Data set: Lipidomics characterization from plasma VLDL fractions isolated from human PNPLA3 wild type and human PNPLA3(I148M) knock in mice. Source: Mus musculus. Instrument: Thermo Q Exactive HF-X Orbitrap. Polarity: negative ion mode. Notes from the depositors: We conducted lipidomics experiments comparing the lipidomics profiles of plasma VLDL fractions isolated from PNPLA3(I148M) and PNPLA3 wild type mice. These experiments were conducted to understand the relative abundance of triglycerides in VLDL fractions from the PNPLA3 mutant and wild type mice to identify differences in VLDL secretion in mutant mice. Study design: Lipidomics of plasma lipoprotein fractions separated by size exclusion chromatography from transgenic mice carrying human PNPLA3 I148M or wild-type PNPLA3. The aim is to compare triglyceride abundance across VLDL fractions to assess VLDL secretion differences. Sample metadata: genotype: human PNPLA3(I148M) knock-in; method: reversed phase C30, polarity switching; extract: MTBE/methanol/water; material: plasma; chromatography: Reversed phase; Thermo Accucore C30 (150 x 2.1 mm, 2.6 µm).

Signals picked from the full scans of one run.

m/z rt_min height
762.602 16.67 7.1e4
514.894 16.69 9.9e4
892.644 16.70 1.4e5
840.947 16.72 9.9e4
237.076 16.72 9.3e4
224.847 16.73 1.6e5
893.648 16.76 6.9e4
384.949 16.78 1.3e5
304.914 16.79 8.2e4
288.936 16.79 7.1e4
838.948 16.81 1.3e5
728.561 16.81 1.3e5
301.115 16.81 7.8e4
249.023 16.83 1.5e5
247.795 16.83 9.8e4
250.160 16.83 8.7e4
846.669 16.83 7.4e4
278.111 16.85 1.1e5
248.940 16.86 3.4e5
872.580 16.86 1.0e5
212.988 16.86 7.9e4
362.876 16.88 1.2e5
819.633 16.88 7.4e4
337.906 16.89 9.8e4
350.867 16.89 9.4e4
455.411 16.91 8.7e4
358.087 16.91 7.5e4
818.630 16.92 1.1e5
362.942 16.94 9.2e4
616.871 16.94 8.7e4
375.164 16.94 7.0e4
468.451 16.95 9.1e4
704.562 16.95 8.4e4
253.089 16.95 8.4e4
664.591 16.97 1.1e5
224.851 16.98 1.4e5
806.604 17.00 2.4e5
507.208 17.00 1.6e5
654.826 17.00 1.5e5
511.474 17.00 1.3e5
540.924 17.00 1.1e5
209.154 17.00 1.0e5
244.107 17.00 7.6e4
621.868 17.00 7.5e4
719.588 17.00 7.0e4
730.578 17.01 3.4e5
518.916 17.01 2.0e5
427.157 17.01 1.8e5
552.877 17.01 1.8e5
793.630 17.01 1.7e5
1061.638 17.01 1.6e5
868.645 17.01 1.6e5
555.499 17.01 1.5e5
847.648 17.01 1.5e5
624.859 17.01 1.4e5
427.972 17.01 1.2e5
285.909 17.01 1.1e5
590.898 17.01 9.6e4
500.907 17.01 9.3e4
690.956 17.01 9.1e4
582.909 17.01 9.1e4
528.470 17.01 8.0e4
1129.627 17.01 7.4e4
813.600 17.03 3.4e5
993.653 17.03 3.0e5
214.419 17.03 1.4e5
357.153 17.03 1.3e5
940.689 17.03 1.3e5
386.130 17.03 1.3e5
550.880 17.03 1.2e5
344.091 17.03 1.1e5
466.945 17.03 1.0e5
425.400 17.03 1.0e5
329.158 17.03 9.7e4
709.647 17.03 9.5e4
214.670 17.03 8.9e4
235.919 17.03 8.5e4
214.425 17.03 8.4e4
249.214 17.03 8.4e4
214.675 17.03 8.1e4
642.808 17.03 8.0e4
341.108 17.03 7.8e4
797.655 17.04 2.8e5
516.919 17.04 2.3e5
467.448 17.04 2.0e5
455.152 17.04 1.4e5
550.945 17.04 1.3e5
218.078 17.04 1.1e5
987.635 17.04 1.1e5
482.958 17.04 9.8e4
472.936 17.04 9.8e4
638.813 17.04 8.9e4
543.028 17.04 7.8e4
542.855 17.04 7.5e4
514.922 17.04 7.2e4
552.943 17.06 1.1e5
372.127 17.06 9.4e4
500.439 17.06 7.8e4
249.010 17.07 1.9e5
457.167 17.07 1.1e5
536.864 17.07 1.1e5
652.829 17.07 9.5e4
772.958 17.07 9.3e4
331.113 17.07 8.5e4
482.467 17.07 8.0e4
399.150 17.09 1.1e5
640.810 17.09 8.9e4
861.644 17.10 1.3e5
638.574 17.10 1.1e5
777.636 17.10 8.9e4
840.946 17.10 7.7e4
224.850 17.11 1.2e5
690.606 17.13 1.5e5
769.624 17.13 1.0e5
396.891 17.13 9.7e4
371.902 17.13 7.0e4
860.640 17.14 2.1e5
754.577 17.14 1.8e5
693.653 17.14 1.2e5
835.629 17.14 1.0e5
353.955 17.14 7.0e4
560.876 17.16 2.1e5
498.785 17.16 2.1e5
352.854 17.16 1.8e5
562.875 17.16 1.3e5
358.899 17.16 1.2e5
350.868 17.16 1.1e5
848.580 17.16 1.0e5
485.162 17.16 8.8e4
762.602 17.16 7.1e4
249.003 17.17 3.4e5
248.830 17.17 1.1e5
761.641 17.17 9.6e4
616.871 17.17 7.3e4
834.625 17.19 2.0e5
590.898 17.19 7.5e4
356.901 17.20 2.6e5
922.663 17.20 1.4e5
845.649 17.20 1.1e5
610.843 17.20 9.4e4
235.919 17.20 8.1e4
248.944 17.22 3.1e5
806.608 17.22 1.3e5
312.911 17.22 8.5e4
236.106 17.22 7.7e4
400.108 17.23 8.0e4
249.118 17.25 9.9e4
967.637 17.26 1.9e5
771.638 17.26 1.7e5
844.645 17.26 1.5e5
534.932 17.26 1.1e5
207.915 17.26 8.1e4
207.921 17.26 7.0e4
249.002 17.28 3.0e5
248.949 17.28 2.4e5
243.060 17.28 1.1e5
300.082 17.28 9.4e4
914.675 17.28 8.8e4
583.530 17.28 7.8e4
216.118 17.29 8.9e4
273.121 17.29 8.3e4
458.895 17.31 8.0e4
602.854 17.31 6.9e4
212.911 17.32 2.6e5
317.965 17.32 8.7e4
228.905 17.32 6.9e4
224.846 17.34 1.2e5
664.590 17.34 7.5e4
249.014 17.35 9.6e4
249.006 17.37 3.4e5
719.587 17.37 8.9e4
428.101 17.37 8.4e4
348.870 17.39 3.1e5
896.646 17.39 1.4e5
818.630 17.39 1.0e5
498.785 17.39 1.0e5
352.854 17.39 9.5e4
288.937 17.39 7.2e4
560.877 17.41 1.2e5
356.901 17.41 9.4e4
362.942 17.44 8.6e4
860.689 17.45 1.2e5
285.909 17.45 1.2e5
756.946 17.45 1.1e5
249.002 17.47 3.1e5
262.990 17.47 8.8e4
304.914 17.47 8.4e4
762.602 17.47 8.3e4
292.090 17.47 7.3e4
925.664 17.51 9.4e4
637.590 17.53 7.4e4
266.910 17.54 7.5e4
656.886 17.57 7.5e4
582.909 17.58 7.4e4
782.609 17.60 9.8e4
840.946 17.60 7.1e4
772.959 17.60 7.0e4
610.842 17.61 7.6e4
871.693 17.63 8.7e4
1029.871 17.63 7.0e4
